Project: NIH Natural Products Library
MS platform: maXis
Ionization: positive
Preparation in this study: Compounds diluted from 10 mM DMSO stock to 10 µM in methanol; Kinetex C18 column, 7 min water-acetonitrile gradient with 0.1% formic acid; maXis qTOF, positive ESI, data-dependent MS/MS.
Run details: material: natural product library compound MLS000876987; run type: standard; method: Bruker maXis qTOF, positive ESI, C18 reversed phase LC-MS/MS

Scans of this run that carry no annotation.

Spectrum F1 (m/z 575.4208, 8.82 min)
99.0512,8 107.0095,8 110.1033,8 293.0984,7 294.1693,7 333.1100,7 351.1792,18 371.1628,8 388.1855,8 427.2737,8 463.3057,53 464.3085,24 465.3110,11 506.3785,7 573.3400,7 573.4363,21 573.5355,8 575.4254,100

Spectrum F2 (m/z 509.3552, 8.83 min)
122.1003,45 151.9667,45 171.0607,36 172.1140,49 185.1164,42 233.1163,39 272.9316,46 274.1265,43 334.1529,45 344.2592,54 371.1577,37 398.2414,45 402.9139,40 469.3397,46 493.7433,42 506.3253,100 507.3081,39 507.3574,38

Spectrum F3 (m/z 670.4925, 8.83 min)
107.9717,42 125.0919,37 158.9671,43 226.9560,88 283.2616,71 294.9379,30 311.2951,97 341.3076,28 357.1512,29 451.8912,30 557.2795,44 558.3753,32 559.3889,26 585.3785,27 613.5227,26 667.4422,25 667.4876,28 670.4924,100

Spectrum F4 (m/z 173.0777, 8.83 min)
115.0573,72 117.0621,72 130.0643,68 143.0789,71 144.0686,74 145.0770,82 146.0928,69 155.0566,58 156.0793,51 157.0897,66 158.1083,100 159.0937,65 160.0980,65 171.1023,51

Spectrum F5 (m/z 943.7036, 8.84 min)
211.0355,23 221.9816,23 226.9490,100 256.9364,23 333.9491,24 335.2202,30 346.1711,28 374.1661,24 379.9244,23 391.2029,26 489.3043,23 507.1716,30 538.8798,27 577.4362,32 804.0441,23 831.5736,45 832.6123,43 919.5963,26

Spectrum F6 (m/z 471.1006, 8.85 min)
116.0531,46 118.0450,17 129.9880,13 142.1164,16 172.1151,100 173.1195,27 174.1101,15 204.1449,13 209.0769,14 210.0825,15 251.1157,15 286.0473,13 329.1697,15 331.1805,16 365.1205,14 385.1760,13 391.7505,18 469.3493,13

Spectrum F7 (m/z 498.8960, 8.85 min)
158.9628,100 162.0458,43 172.0122,50 197.9702,29 226.9509,57 228.9538,32 232.2542,29 237.1541,28 247.1043,28 267.0452,36 297.8368,36 330.1707,28 345.1425,33 345.2276,30 371.2346,29 372.1094,31 391.2149,37 497.2346,34

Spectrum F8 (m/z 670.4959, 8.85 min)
138.0390,24 158.9681,38 161.0188,23 276.0710,25 277.1733,23 283.2647,100 284.2693,36 311.2937,49 312.3008,67 446.2523,32 516.2889,23 548.2580,27 558.3737,83 599.3878,27 637.3790,27 667.1127,24 668.4712,24 670.4974,98

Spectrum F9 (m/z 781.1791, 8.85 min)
122.1004,28 172.0357,19 216.9196,16 226.9557,18 244.1441,16 255.9422,19 265.9568,25 311.9279,16 365.1471,16 418.3441,17 430.9308,19 439.8826,21 449.1877,18 558.3515,16 733.5264,19 777.5464,22 779.5848,25 781.1891,100

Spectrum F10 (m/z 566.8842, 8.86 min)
122.0966,40 155.0727,33 158.9630,85 172.1192,31 178.0312,36 212.9917,40 216.0672,43 226.9566,100 232.9220,38 311.2836,35 341.2489,32 381.0894,44 417.2905,35 511.3983,32 523.4316,35 532.8584,31 546.3210,33 564.3833,78

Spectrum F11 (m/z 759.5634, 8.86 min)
214.0824,23 216.9252,26 226.9533,56 254.9084,20 265.9565,25 352.8950,20 423.1927,29 507.3018,19 536.3282,31 583.3196,20 647.4535,35 648.4358,22 649.4447,21 714.3983,20 756.5104,35 757.2935,20 757.5427,56 759.5691,100

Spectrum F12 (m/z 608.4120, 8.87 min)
116.1122,11 184.8885,15 191.1437,22 211.8544,12 250.1733,11 252.8732,13 260.8078,12 282.2697,10 283.2625,13 301.0209,14 311.2987,13 535.8115,10 565.2715,13 566.2682,12 605.4201,37 606.3807,12 606.4365,14 608.4150,100

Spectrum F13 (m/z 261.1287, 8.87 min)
120.1006,34 144.0781,44 171.8737,36 173.9255,41 202.1221,36 204.0793,47 215.8827,47 217.0804,41 219.1144,39 233.1101,42 234.0987,31 244.1158,42 245.0558,35 246.1226,31 247.1415,51 248.1337,100 261.1324,78

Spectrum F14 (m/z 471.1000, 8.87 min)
116.0536,100 117.0556,17 129.9903,33 133.9769,19 158.9679,24 172.1158,61 174.1093,17 184.8862,24 186.1115,22 252.0499,21 267.0970,17 271.0276,27 329.1769,23 364.3712,22 417.1680,19 468.4602,19 469.3339,29 469.3442,33

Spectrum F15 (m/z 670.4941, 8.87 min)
136.0560,14 153.1614,16 226.9534,15 242.9263,13 243.9407,23 265.9590,16 283.2640,32 284.2632,17 311.2962,39 312.2960,36 446.2462,33 549.4650,14 558.3723,44 559.3679,22 659.2035,15 668.6205,23 668.8505,14 670.5004,100

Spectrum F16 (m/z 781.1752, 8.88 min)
226.9547,25 237.8655,31 243.1404,27 287.9520,27 289.2334,25 315.2194,27 327.3771,33 342.0100,31 357.0682,29 362.9366,50 371.1600,42 388.2440,32 441.3003,27 758.5967,32 778.5613,52 778.6107,33 779.5211,38 781.1791,100

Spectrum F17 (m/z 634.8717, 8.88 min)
158.9669,27 174.9375,26 226.9514,100 243.9697,28 269.1795,25 310.3037,53 319.2321,29 346.7895,26 347.2047,30 363.2969,34 377.2057,26 390.2584,32 451.8232,27 517.4557,27 602.3973,28 631.9332,30 632.4392,28 632.5840,34

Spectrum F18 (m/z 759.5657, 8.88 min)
158.9630,23 171.1543,14 226.8922,13 243.9324,16 265.9666,13 275.1223,16 281.9349,12 308.9259,13 311.1302,13 401.9235,13 438.9245,14 515.3662,13 535.3215,15 616.5233,15 647.4315,29 757.0079,13 757.5388,86 759.5698,100

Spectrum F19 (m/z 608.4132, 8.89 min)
158.9666,4 191.1549,5 217.1216,5 267.0060,4 282.2995,4 316.0652,6 317.0506,6 319.0652,7 334.0780,6 335.0609,6 431.2074,5 564.2761,5 565.2668,14 605.4150,8 605.8220,5 606.8749,5 606.8923,5 608.4200,100

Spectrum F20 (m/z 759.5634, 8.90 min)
107.9731,20 129.9883,32 157.0481,18 173.0754,17 197.9813,20 226.9522,34 244.1782,22 265.9673,41 430.9182,25 524.5206,18 535.3300,25 647.4349,30 647.4708,33 697.5026,21 756.5319,19 757.4723,19 757.5532,36 759.5715,100

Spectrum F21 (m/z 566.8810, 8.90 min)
106.0665,34 158.9616,64 184.8998,31 197.9804,33 226.9549,50 266.1676,29 278.2046,29 282.2693,27 304.9093,33 306.1687,28 310.3059,28 313.2896,32 353.7029,31 435.1509,28 514.2240,28 563.3788,100 564.3800,79 565.2640,33

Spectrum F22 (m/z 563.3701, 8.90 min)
121.0645,15 123.9414,17 158.9640,23 162.9998,15 208.1770,16 226.9538,50 227.1383,16 263.1661,15 281.2956,27 283.2935,15 301.2918,16 357.1512,21 373.1581,16 457.2676,15 540.3408,17 561.3643,19 561.3976,21 563.3772,100

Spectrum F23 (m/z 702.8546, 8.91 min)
122.0957,22 128.0362,17 129.9849,22 153.0851,22 157.1129,25 198.9571,19 226.9511,100 227.9489,27 244.9283,20 251.1597,22 294.9447,19 311.2989,18 362.8799,17 362.9573,22 473.2629,20 549.4700,18 669.9580,18 699.9703,21

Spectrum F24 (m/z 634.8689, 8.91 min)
129.9917,33 158.9642,100 159.9698,32 226.9555,63 227.9609,57 228.9566,30 240.9575,29 291.8968,41 310.3094,30 311.2949,53 321.2483,35 392.2822,29 407.2883,27 482.2724,31 513.3668,26 565.3143,26 607.2336,27 633.3281,52

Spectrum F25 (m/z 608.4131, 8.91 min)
123.9546,3 158.9680,5 191.1393,6 226.9520,4 282.2825,5 283.2703,5 289.1149,3 301.0153,5 311.2969,4 315.0655,4 330.0208,3 335.0625,14 563.2430,3 565.2630,8 566.2789,4 605.4242,5 606.3918,7 608.4186,100

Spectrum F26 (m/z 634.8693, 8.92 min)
145.9620,21 154.0494,20 158.9641,88 191.1657,20 193.0996,23 226.9520,100 239.1010,27 240.9572,37 280.1898,22 294.9958,21 310.3162,22 311.3040,21 320.8665,23 362.9517,25 631.6179,23 632.2933,24 632.5536,23 632.9041,22

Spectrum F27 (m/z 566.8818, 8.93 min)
121.1564,38 140.1467,36 158.9671,62 159.9621,34 166.0555,27 181.0847,26 189.0171,26 226.9514,54 295.3617,29 301.1810,40 381.2715,31 470.2630,34 563.3611,70 563.3730,45 563.3906,48 563.4604,29 564.3750,100 565.3795,29

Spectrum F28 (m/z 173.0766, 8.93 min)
102.0125,46 106.0705,45 128.0631,36 129.0719,45 130.0642,72 131.0717,55 131.1515,37 144.0685,44 145.0736,45 155.0589,49 156.0817,37 157.0879,48 158.0948,53 159.0965,39 159.9168,12 160.0965,100 161.1146,53 171.1048,35

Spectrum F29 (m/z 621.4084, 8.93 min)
136.0165,17 158.9683,26 237.0466,16 242.9697,16 244.8533,16 257.9422,17 283.2623,17 301.0247,18 315.0579,20 316.0557,23 333.0673,24 335.0701,48 340.3520,20 521.2250,31 522.2302,19 523.2299,24 619.4163,38 621.4164,100

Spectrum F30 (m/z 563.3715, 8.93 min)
127.0337,29 135.0041,38 158.9643,34 226.8772,29 226.9504,55 248.1030,28 273.1155,28 281.2975,32 282.2840,100 299.3566,30 305.1489,29 360.8050,38 379.2572,32 400.8468,31 458.3532,28 483.3698,29 561.3873,66 561.5769,28

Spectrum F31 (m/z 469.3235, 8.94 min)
115.9772,22 116.0557,21 129.1444,34 129.9901,58 130.0825,23 139.0416,26 142.0737,27 172.1137,100 173.1181,27 184.8972,27 196.9801,24 197.9730,23 208.0651,22 242.9420,35 263.0532,21 286.0405,26 423.1655,22 467.3217,23

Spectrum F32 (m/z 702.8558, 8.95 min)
105.0033,26 123.9459,26 129.9895,23 158.9670,96 171.1466,25 224.0861,30 226.9535,100 231.0152,35 243.9450,39 246.1165,27 269.1144,25 308.1396,28 361.2251,27 379.1568,25 455.5245,24 587.3788,24 590.3877,25 670.4913,31

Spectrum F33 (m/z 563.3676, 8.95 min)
111.0452,25 123.1163,22 142.1639,23 158.9612,56 226.9529,100 282.2775,24 293.2484,22 294.8764,26 331.2202,23 400.2497,26 409.3315,22 494.4955,27 506.4100,29 560.3638,27 560.3915,24 560.5191,26 561.3336,45 561.3929,47

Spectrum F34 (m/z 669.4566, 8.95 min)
156.9833,19 197.9842,20 226.9562,38 283.2652,48 284.2670,36 311.2922,49 311.9243,18 312.2996,46 319.0973,18 329.1190,18 336.8877,18 449.3606,18 498.5135,20 509.4422,19 554.3610,19 559.3662,26 667.4486,20 669.4592,100

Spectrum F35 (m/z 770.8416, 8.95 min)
116.9459,24 158.9659,91 170.9826,22 226.9525,100 227.9654,25 294.9429,61 347.2310,27 349.1920,29 352.9136,26 361.9442,24 362.9305,25 471.0056,23 495.4077,27 496.3295,23 557.3078,24 636.3693,23 695.0975,26 767.8568,32

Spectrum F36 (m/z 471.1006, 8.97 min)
112.9196,17 116.0530,45 117.0599,16 118.0482,19 122.0827,15 129.9874,19 143.0074,18 172.1162,100 173.1296,14 207.9817,16 218.0786,18 265.9695,14 286.0705,17 288.0361,14 295.1975,18 362.2393,15 469.3170,22 469.3835,22

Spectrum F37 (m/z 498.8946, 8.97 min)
129.9871,21 156.1427,24 157.0081,21 158.9656,100 159.1577,19 214.0326,18 226.9542,37 248.8905,29 262.8916,21 265.9677,27 373.1694,24 375.1984,26 425.1162,23 445.2560,25 452.2126,23 495.3541,22 496.3380,24 497.3184,20

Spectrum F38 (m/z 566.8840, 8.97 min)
158.9650,76 202.9350,16 221.1579,17 224.8224,17 226.8833,16 226.9544,100 227.9548,28 244.8970,17 283.2766,25 311.3006,20 332.2494,19 343.2184,27 501.3388,20 547.2978,17 556.7296,29 563.3823,48 564.3740,33 564.4483,22

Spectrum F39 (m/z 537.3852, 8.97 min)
129.9893,60 132.9882,36 158.9719,30 183.2014,28 227.0362,33 227.1982,33 265.9597,26 289.7888,37 357.8999,26 366.9059,30 425.2886,27 465.2521,41 470.3187,32 471.3379,34 474.2201,31 484.2892,27 493.2787,30 535.4039,100

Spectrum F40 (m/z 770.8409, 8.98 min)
158.9655,57 197.9840,13 215.9178,15 225.8950,11 226.9519,100 250.8916,11 265.9643,22 287.9317,16 294.9394,20 297.9911,11 325.1650,11 362.9298,26 504.3335,13 512.7444,12 546.4554,12 588.5123,15 727.5437,12 769.2189,12

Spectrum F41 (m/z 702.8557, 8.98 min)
142.9408,13 158.9642,53 159.9614,12 166.9389,13 177.0948,12 210.2179,12 226.9512,100 228.9656,12 242.9263,13 280.0932,15 362.9197,23 364.9185,12 369.1854,14 370.1306,16 428.9206,12 434.8933,14 647.4674,13 670.4565,13

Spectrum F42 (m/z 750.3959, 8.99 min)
315.0524,5 333.0681,6 387.2050,5 487.1848,8 522.2287,6 631.4371,5 653.3083,7 654.3200,9 655.3187,5 693.3442,30 694.3390,11 695.3479,16 696.3509,9 709.3798,100 710.3875,57 711.3752,61 712.3840,26 713.3731,8

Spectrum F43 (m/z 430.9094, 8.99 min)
142.9429,20 146.8624,13 158.9650,43 161.0158,13 195.0930,23 197.1277,19 226.9509,16 237.1473,13 300.2314,15 309.2753,15 311.2943,100 312.3033,58 313.3030,14 345.2303,20 417.1470,16 428.3224,15 429.1054,14 429.3100,16

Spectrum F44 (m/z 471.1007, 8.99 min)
116.0531,47 117.0618,14 129.9891,27 133.9998,24 147.1617,17 172.1154,100 173.1155,42 209.1253,17 216.0637,20 286.0280,17 318.2190,15 329.1926,18 403.1967,14 458.9152,20 469.1533,16 469.3041,18 469.3477,16 469.3904,27

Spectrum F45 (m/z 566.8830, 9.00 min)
122.1001,21 158.9641,100 158.9917,17 159.9669,17 160.9603,21 208.1048,21 226.9508,62 227.9558,16 282.2955,17 311.2806,25 320.9551,24 369.2018,19 473.2359,29 521.6285,26 532.3609,20 563.3732,64 564.3893,53 564.8257,16

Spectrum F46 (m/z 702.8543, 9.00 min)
129.9823,15 158.9630,44 216.9246,16 226.2029,13 226.9519,100 227.9694,12 260.1393,11 286.8752,18 294.9543,12 299.2563,12 362.9257,15 409.1533,13 445.9695,11 501.4093,12 569.3045,21 583.4382,12 656.6346,12 669.4364,12

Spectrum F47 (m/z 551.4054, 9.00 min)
145.0542,66 147.9910,74 165.0897,98 170.9640,67 217.1035,80 225.1143,75 253.0743,74 283.1187,74 296.3369,70 298.3507,100 312.1240,70 313.1903,66 314.2055,74 405.2495,69 467.1336,66 476.1109,69 510.2769,92 522.2560,70

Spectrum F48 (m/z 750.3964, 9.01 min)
147.1186,7 226.9512,5 333.0670,6 351.0714,6 387.2147,5 521.2235,7 653.3185,6 654.3339,6 693.3455,25 694.3487,11 695.3494,23 696.3246,9 696.3625,6 709.3812,100 710.3815,55 711.3810,74 712.3851,27 713.3860,6

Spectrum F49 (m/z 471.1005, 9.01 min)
106.9272,11 116.0548,42 121.0470,16 128.1474,16 128.8799,12 129.9872,47 141.8935,15 172.0592,11 172.1161,100 173.1188,35 174.1129,21 207.1245,15 221.1078,12 235.8808,13 286.0675,14 349.1660,11 429.1478,12 469.3678,23

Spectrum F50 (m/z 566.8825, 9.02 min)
111.1207,19 134.1015,22 158.9648,18 159.9730,19 226.9534,100 226.9824,19 227.0814,20 257.0387,23 283.2669,22 318.2021,20 427.2574,25 526.4138,22 535.3284,20 563.3641,37 564.3726,26 564.5104,20 564.6239,24 565.1253,19

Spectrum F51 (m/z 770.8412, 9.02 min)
107.9670,17 108.0818,18 129.9917,17 158.9656,48 226.9502,100 227.9524,19 266.1710,17 294.9413,39 333.2373,15 362.9250,26 371.1694,17 430.9222,16 433.1772,16 447.8979,18 516.3613,22 537.3796,17 664.4114,18 768.5520,15

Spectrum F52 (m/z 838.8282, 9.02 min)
121.0207,9 129.9804,7 134.0992,8 158.9647,16 174.9377,6 177.0897,6 213.1198,7 226.9523,100 291.8902,7 320.7563,7 362.9272,18 364.9418,7 430.9061,10 431.9354,9 521.9300,7 598.4088,7 835.4761,10 836.5786,7

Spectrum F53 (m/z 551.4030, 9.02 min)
127.0293,55 129.9849,50 194.1162,49 205.1329,58 215.0999,45 241.2357,49 254.1368,44 282.0756,44 283.2669,44 298.2182,69 298.3428,100 303.1500,56 313.1846,48 332.2099,59 382.2636,44 513.4212,45 535.3422,49 548.3139,48

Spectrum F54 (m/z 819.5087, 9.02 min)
129.9872,29 213.0927,44 215.1067,38 231.1073,36 241.0907,40 259.1042,37 265.1168,30 277.1106,49 287.0964,31 320.1506,30 323.1191,34 333.1722,30 419.0568,28 535.2409,33 760.5087,32 816.5692,43 817.5701,32 819.5204,100

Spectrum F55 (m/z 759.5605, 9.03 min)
134.9996,47 174.9347,46 175.1115,52 212.2546,48 216.9221,43 226.9536,78 270.9755,43 385.2541,97 437.8082,56 490.8996,46 532.0455,48 533.3225,62 535.3302,79 647.4433,100 729.2581,47 757.0092,55 757.5351,45 757.5826,61

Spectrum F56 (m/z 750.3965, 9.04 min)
148.1270,7 226.9557,9 255.9962,6 387.2102,11 469.0338,7 471.1439,7 642.8525,7 653.3145,11 693.3495,21 694.2634,8 694.3496,9 695.3569,10 696.3506,6 709.3793,100 710.3802,43 711.3821,64 712.3881,27 713.3811,7

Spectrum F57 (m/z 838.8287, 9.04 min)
146.0367,16 158.9664,80 159.9195,18 166.9674,16 167.8042,16 173.0710,18 219.2737,16 221.9609,18 226.9527,100 294.9352,18 340.9217,16 362.9265,22 363.9204,18 394.8370,17 430.9084,38 469.3226,18 834.7910,19 836.4953,16

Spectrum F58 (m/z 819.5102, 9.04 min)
179.0646,29 185.0995,35 232.0975,27 259.1020,65 277.1043,30 287.0929,41 293.1785,35 476.1294,25 566.8896,38 587.3293,31 644.4186,25 647.3785,25 699.4747,27 759.5051,70 760.5117,28 816.5643,48 817.5624,25 819.5217,100

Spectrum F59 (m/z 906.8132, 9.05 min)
158.9638,39 161.8862,12 226.8475,12 226.9516,100 242.9248,11 283.2646,22 303.1118,13 346.1638,14 349.1325,22 355.0668,13 362.9289,39 363.9320,12 369.2469,14 386.1726,13 430.9239,25 537.4366,12 538.4048,22 903.5824,15

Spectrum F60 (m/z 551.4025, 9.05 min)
108.0807,77 121.0842,75 129.9861,82 135.0088,93 174.0858,100 242.9234,88 283.2568,89 298.3469,86 299.3528,81 310.0606,75 313.1699,75 333.7352,72 362.2623,77 369.2022,70 500.9160,95 548.5142,75 549.3699,82 549.6102,84
